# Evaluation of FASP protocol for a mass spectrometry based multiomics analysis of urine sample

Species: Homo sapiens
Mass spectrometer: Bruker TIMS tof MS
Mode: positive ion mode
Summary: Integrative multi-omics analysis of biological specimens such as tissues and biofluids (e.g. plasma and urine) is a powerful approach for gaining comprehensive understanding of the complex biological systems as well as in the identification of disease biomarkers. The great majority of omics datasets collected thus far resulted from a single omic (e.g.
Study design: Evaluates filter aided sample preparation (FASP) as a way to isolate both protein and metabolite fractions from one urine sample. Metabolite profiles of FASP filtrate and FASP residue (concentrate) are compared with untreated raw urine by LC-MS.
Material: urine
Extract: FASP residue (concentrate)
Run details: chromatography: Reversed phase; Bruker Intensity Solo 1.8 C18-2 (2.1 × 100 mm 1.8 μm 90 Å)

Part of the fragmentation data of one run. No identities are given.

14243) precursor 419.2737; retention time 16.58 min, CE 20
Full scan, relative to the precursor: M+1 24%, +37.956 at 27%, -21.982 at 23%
85.1014 (124), 136.9961 (168), 155.0102 (114), 167.0103 (119), 184.0719 (194), 195.0654 (119), 198.9965 (135), 209.0101 (119), 372.1830 (176), 419.2735 (999)

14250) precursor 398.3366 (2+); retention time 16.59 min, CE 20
43.0537 (326), 45.0331 (482), 56.0572 (158), 57.0683 (182), 71.0845 (103), 79.0523 (188), 184.0717 (999), 185.0753 (217), 262.2496 (193), 264.2676 (298)

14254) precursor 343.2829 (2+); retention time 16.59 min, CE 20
43.0539 (615), 44.0204 (999), 45.0323 (704), 55.0543 (589), 57.0701 (781), 59.0495 (640), 59.0690 (704), 179.1063 (500), 184.0690 (794), 184.1306 (577)

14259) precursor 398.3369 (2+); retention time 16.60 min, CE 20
45.0335 (273), 54.0415 (375), 55.0535 (391), 57.0692 (228), 59.0483 (192), 60.0437 (391), 124.9973 (575), 184.0709 (999), 264.2653 (432), 319.1904 (330)

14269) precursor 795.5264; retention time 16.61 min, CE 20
86.0966 (98), 146.9804 (154), 184.0717 (999), 185.0756 (107), 611.4602 (131), 612.4670 (127), 613.4771 (160), 780.5427 (231), 782.5594 (107), 795.5300 (160)

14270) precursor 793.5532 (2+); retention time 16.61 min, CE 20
146.9808 (308), 184.0719 (999), 185.0744 (238), 611.4606 (497), 612.4613 (251), 613.4747 (292), 780.5436 (259), 782.5592 (253), 796.5339 (378), 804.5402 (204)

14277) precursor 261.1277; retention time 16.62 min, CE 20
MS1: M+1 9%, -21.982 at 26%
202.2130 (110), 203.8523 (110), 234.1025 (110), 258.2677 (110), 261.1315 (999)

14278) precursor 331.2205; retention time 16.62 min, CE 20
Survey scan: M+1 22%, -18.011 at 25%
157.0640 (385), 170.9002 (94), 217.1266 (94), 235.0860 (166), 331.2165 (999)

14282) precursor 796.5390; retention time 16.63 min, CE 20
146.9809 (237), 184.0717 (999), 611.4606 (184), 612.4650 (240), 613.4708 (242), 735.4521 (101), 780.5464 (220), 782.5590 (142), 794.5195 (119), 796.5359 (286)

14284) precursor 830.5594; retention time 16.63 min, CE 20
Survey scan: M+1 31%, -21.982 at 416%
104.1074 (177), 146.9807 (740), 156.0748 (154), 184.0717 (999), 647.5019 (200), 649.5076 (296), 771.4919 (160), 808.5803 (160), 828.6044 (186), 830.5557 (613)

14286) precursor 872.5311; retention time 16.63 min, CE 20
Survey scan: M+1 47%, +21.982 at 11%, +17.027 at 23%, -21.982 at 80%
55.0550 (221), 86.0949 (212), 146.9795 (340), 146.9959 (266), 184.0715 (999), 621.4796 (580), 622.4892 (335), 623.4939 (389), 804.5403 (251), 805.5455 (330)

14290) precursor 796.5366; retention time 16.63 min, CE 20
124.9993 (174), 146.9819 (126), 184.0714 (999), 611.4572 (113), 612.4610 (113), 613.4729 (80), 780.5471 (100), 782.5566 (88), 794.5246 (92), 796.5365 (224)

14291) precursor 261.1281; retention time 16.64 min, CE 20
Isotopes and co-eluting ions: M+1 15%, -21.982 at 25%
57.0319 (749), 82.0072 (125), 136.9501 (125), 177.1513 (125), 261.1288 (999)

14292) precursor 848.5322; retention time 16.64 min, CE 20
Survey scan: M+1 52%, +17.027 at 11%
146.9801 (493), 184.0707 (999), 575.5063 (621), 599.4936 (448), 666.5106 (442), 780.5469 (839), 781.5472 (878), 782.5593 (852), 832.5767 (480), 848.5320 (557)

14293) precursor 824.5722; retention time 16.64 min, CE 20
146.9816 (196), 184.0716 (999), 622.4808 (113), 639.4919 (163), 640.4955 (176), 650.5765 (104), 763.4757 (123), 806.5624 (188), 822.5515 (206), 824.5620 (191)

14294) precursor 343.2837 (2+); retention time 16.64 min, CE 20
43.0538 (326), 45.0333 (340), 83.0678 (273), 155.0690 (360), 171.0963 (107), 184.0703 (999), 248.2314 (140), 262.2450 (226), 264.2675 (213), 345.1530 (233)

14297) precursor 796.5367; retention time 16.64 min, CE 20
146.9802 (103), 184.0713 (999), 611.4579 (161), 612.4604 (138), 613.4720 (111), 614.4740 (75), 780.5418 (166), 781.5492 (108), 794.5210 (142), 796.5397 (171)

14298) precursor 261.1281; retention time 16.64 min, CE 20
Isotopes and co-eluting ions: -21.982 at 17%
41.0381 (479), 67.0773 (114), 71.0864 (510), 107.0464 (94), 117.0681 (562), 159.9455 (500), 181.0996 (312), 258.7731 (94), 261.1273 (999)

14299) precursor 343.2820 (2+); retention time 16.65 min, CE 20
43.0539 (288), 55.0542 (674), 79.9044 (68), 88.0398 (227), 124.9996 (454), 184.0704 (999), 236.2304 (371), 262.2481 (340), 264.2581 (394), 350.7094 (76)

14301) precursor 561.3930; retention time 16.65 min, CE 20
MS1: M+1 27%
98.0463 (16), 107.0467 (68), 164.8462 (16), 293.8372 (16), 355.9623 (16), 399.1966 (54), 457.3522 (42), 531.6699 (16), 561.3904 (999)

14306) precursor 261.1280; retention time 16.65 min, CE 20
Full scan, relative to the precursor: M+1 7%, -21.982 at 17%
83.9370 (80), 89.9624 (80), 123.0781 (265), 132.8973 (80), 171.0338 (80), 261.1271 (999)

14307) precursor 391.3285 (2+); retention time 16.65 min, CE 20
57.0706 (336), 69.0704 (352), 124.9986 (941), 184.0709 (999), 185.0744 (581), 250.2507 (352), 262.2511 (328), 264.2658 (631), 324.0107 (295), 445.3132 (246)

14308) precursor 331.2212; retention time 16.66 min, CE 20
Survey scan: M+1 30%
60.0450 (999), 186.8920 (158), 197.0854 (561), 216.9367 (158), 218.0702 (158), 331.2246 (929)

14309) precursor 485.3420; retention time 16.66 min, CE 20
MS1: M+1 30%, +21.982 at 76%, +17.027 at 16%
57.0688 (999), 107.0484 (382), 135.0803 (715), 235.1351 (542), 247.2024 (333), 271.1523 (654), 291.2264 (382), 349.0516 (395), 401.1805 (419), 485.3396 (358)

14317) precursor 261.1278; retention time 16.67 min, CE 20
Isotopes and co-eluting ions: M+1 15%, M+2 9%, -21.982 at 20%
80.5900 (38), 167.3986 (38), 202.7005 (38), 204.2565 (38), 204.7824 (38), 243.6487 (38), 261.1304 (999)

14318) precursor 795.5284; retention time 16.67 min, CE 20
146.9806 (242), 184.0718 (999), 611.4570 (400), 612.4595 (127), 613.4755 (294), 735.4531 (104), 780.5417 (216), 781.5443 (137), 782.5591 (127), 795.5303 (295)

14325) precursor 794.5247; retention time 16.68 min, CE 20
146.9811 (296), 184.0721 (999), 611.4577 (422), 612.4667 (194), 613.4742 (226), 621.4794 (185), 780.5467 (320), 782.5599 (298), 783.5671 (171), 794.5239 (282)

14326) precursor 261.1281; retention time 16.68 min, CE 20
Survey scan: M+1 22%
67.0412 (450), 67.0543 (709), 163.1456 (180), 235.0413 (90), 261.1283 (999)

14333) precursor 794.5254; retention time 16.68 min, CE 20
146.9805 (737), 184.0719 (999), 611.4605 (405), 612.4634 (350), 613.4734 (482), 758.5646 (173), 780.5438 (229), 782.5605 (220), 792.5886 (157), 794.5251 (445)

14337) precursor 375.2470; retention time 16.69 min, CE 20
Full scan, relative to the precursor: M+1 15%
57.0700 (82), 109.8880 (14), 112.0237 (16), 176.1861 (14), 184.0689 (66), 195.0192 (49), 202.9959 (96), 267.7533 (32), 283.3127 (14), 375.2477 (999)

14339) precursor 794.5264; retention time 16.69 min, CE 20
146.9801 (305), 184.0720 (999), 599.4951 (117), 611.4614 (251), 612.4620 (328), 613.4714 (104), 780.5480 (320), 781.5499 (168), 782.5630 (144), 794.5241 (389)

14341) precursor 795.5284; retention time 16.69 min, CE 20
146.9799 (245), 184.0716 (999), 611.4598 (229), 612.4622 (88), 613.4739 (161), 626.5775 (78), 780.5432 (125), 781.5462 (137), 782.5578 (147), 795.5333 (116)

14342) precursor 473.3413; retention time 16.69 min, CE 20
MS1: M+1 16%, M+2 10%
44.0127 (205), 84.0796 (314), 211.1305 (262), 270.9767 (143), 279.2012 (233), 300.2487 (114), 333.1310 (157), 374.2350 (181), 437.1975 (124), 473.3400 (999)

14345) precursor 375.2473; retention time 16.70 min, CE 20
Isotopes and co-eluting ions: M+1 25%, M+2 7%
44.9985 (12), 222.1042 (68), 286.1983 (12), 297.1311 (43), 309.7362 (16), 375.2470 (999)

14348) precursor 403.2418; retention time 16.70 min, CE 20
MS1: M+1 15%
40.9607 (314), 43.0167 (218), 55.0551 (208), 57.0697 (193), 109.0986 (314), 124.9983 (228), 163.1477 (284), 209.0581 (228), 262.2585 (228), 403.2437 (999)

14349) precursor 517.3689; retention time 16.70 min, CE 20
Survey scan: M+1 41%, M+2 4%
43.0597 (146), 67.9348 (24), 80.9120 (24), 95.0320 (24), 150.8607 (24), 160.1261 (24), 312.9931 (84), 349.1862 (107), 441.2358 (78), 517.3698 (999)

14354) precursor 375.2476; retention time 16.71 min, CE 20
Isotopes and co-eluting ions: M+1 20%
117.0560 (57), 260.2341 (67), 296.1259 (30), 339.4167 (11), 375.2472 (999)

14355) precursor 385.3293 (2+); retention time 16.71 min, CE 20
43.0539 (388), 56.0497 (309), 95.0856 (341), 124.9971 (904), 125.0606 (349), 133.0842 (492), 175.1444 (262), 184.0703 (999), 185.0746 (309), 341.3600 (317)

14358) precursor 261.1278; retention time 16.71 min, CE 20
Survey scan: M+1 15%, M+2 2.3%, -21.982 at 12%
73.0284 (899), 137.1064 (999), 161.0926 (679), 261.1298 (699)

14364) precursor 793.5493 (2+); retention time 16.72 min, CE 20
146.9811 (383), 184.0717 (999), 611.4614 (548), 612.4607 (346), 613.4758 (253), 780.5425 (429), 795.5280 (551), 796.5362 (451), 804.5472 (440), 805.5489 (351)

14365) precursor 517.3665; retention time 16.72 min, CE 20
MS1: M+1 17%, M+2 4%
59.0594 (177), 76.9936 (25), 84.0796 (113), 112.9773 (25), 234.9496 (66), 264.2710 (138), 267.1577 (119), 413.2990 (69), 450.1607 (77), 517.3678 (999)

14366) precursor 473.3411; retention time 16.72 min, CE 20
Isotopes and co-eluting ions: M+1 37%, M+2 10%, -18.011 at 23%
124.9971 (151), 132.9861 (60), 140.9743 (19), 170.9965 (58), 346.9022 (19), 352.9736 (19), 406.2107 (83), 431.1098 (85), 432.3114 (50), 473.3417 (999)

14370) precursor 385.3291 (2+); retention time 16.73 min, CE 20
41.0378 (520), 45.0334 (742), 55.0541 (333), 57.0691 (999), 71.0859 (381), 124.9987 (569), 184.0708 (479), 262.0126 (340), 262.2532 (590), 264.2655 (423)

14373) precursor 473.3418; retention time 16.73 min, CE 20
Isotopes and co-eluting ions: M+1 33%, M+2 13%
144.0401 (23), 177.1091 (78), 199.9955 (146), 294.2982 (23), 336.1064 (23), 473.3398 (999)

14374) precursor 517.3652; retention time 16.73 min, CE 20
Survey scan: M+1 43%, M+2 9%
305.2399 (154), 328.7931 (27), 343.2432 (86), 349.1800 (103), 471.7019 (27), 499.3463 (77), 509.5125 (27), 517.3651 (999)

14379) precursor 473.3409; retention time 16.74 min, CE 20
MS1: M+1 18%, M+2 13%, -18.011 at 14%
45.0336 (167), 136.0049 (80), 147.8136 (31), 173.1141 (118), 222.1063 (28), 270.2240 (28), 316.1770 (90), 339.0114 (28), 415.1468 (40), 473.3399 (999)

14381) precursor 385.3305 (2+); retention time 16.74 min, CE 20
41.0388 (252), 57.0701 (385), 69.0314 (437), 124.9981 (999), 166.0758 (318), 184.0724 (333), 185.0733 (525), 236.2359 (163), 264.2649 (784), 387.1944 (363)

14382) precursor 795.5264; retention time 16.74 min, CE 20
124.9982 (182), 184.0713 (999), 185.0739 (135), 611.4575 (205), 612.4628 (188), 613.4708 (114), 780.5447 (249), 782.5611 (177), 783.5602 (121), 795.5285 (136)

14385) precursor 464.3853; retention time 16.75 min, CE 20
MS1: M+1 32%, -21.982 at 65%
81.9446 (12), 120.0236 (12), 236.2180 (40), 264.0945 (12), 357.1442 (40), 370.3055 (85), 387.0862 (41), 448.3120 (38), 464.3852 (999)

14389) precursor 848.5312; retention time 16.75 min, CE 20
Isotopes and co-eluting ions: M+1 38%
146.9808 (456), 184.0723 (999), 185.0752 (185), 575.4985 (262), 597.4793 (522), 598.4747 (217), 599.4946 (191), 780.5415 (193), 782.5604 (300), 848.5295 (262)

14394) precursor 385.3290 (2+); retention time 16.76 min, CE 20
43.0539 (269), 57.0701 (263), 116.0522 (199), 124.9988 (237), 184.0718 (999), 241.1721 (211), 262.2513 (423), 264.2709 (230), 368.3881 (448), 387.2693 (205)

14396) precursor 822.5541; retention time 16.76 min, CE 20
146.9811 (351), 162.9539 (109), 184.0717 (999), 637.4769 (169), 638.4809 (102), 639.4891 (168), 804.5400 (117), 807.5695 (104), 820.5352 (235), 822.5515 (372)

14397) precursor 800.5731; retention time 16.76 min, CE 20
124.9990 (47), 146.9795 (40), 184.0713 (999), 621.4819 (50), 780.5456 (63), 781.5516 (51), 782.5599 (108), 783.5654 (27), 784.5769 (31), 798.5489 (37)

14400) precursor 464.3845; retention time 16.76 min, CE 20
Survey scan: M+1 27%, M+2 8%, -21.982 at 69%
44.0491 (55), 174.1575 (47), 178.0159 (42), 282.0471 (42), 341.2640 (28), 351.6996 (31), 366.0948 (30), 387.0773 (88), 420.2823 (33), 464.3842 (999)

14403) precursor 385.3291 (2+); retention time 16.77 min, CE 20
43.0539 (237), 57.0686 (396), 67.0529 (296), 71.0703 (254), 85.1000 (260), 105.0700 (284), 184.0719 (999), 184.0959 (260), 252.0705 (367), 265.2704 (225)

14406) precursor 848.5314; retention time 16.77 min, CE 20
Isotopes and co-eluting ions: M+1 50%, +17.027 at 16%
146.9794 (999), 184.0725 (931), 597.4786 (789), 664.4911 (531), 723.4855 (400), 780.5452 (736), 781.5475 (741), 782.5597 (409), 846.5553 (404), 848.5309 (717)

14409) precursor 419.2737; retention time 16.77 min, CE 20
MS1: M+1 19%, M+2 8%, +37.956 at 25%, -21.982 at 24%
57.0703 (70), 86.0947 (85), 138.9845 (56), 149.0204 (77), 185.0703 (58), 206.1541 (68), 223.1177 (43), 347.1864 (36), 350.2644 (55), 419.2726 (999)

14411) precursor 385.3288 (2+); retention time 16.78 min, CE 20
43.0555 (356), 44.0494 (377), 57.0687 (372), 81.0690 (329), 86.0946 (266), 126.0022 (303), 184.0725 (999), 262.2514 (377), 264.2663 (717), 265.2448 (383)

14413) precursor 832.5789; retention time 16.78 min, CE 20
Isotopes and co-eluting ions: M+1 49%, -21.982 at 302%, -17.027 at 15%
146.9818 (872), 184.0714 (999), 649.5131 (241), 650.5837 (143), 651.5265 (228), 652.5980 (635), 653.6025 (127), 776.5813 (134), 830.5597 (212), 832.5730 (774)

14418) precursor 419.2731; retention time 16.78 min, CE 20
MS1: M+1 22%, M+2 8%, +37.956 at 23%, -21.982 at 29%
43.0536 (147), 43.0606 (106), 121.9598 (23), 124.9955 (116), 184.0733 (276), 265.0525 (93), 268.1430 (23), 361.1650 (64), 398.2385 (116), 419.2729 (999)
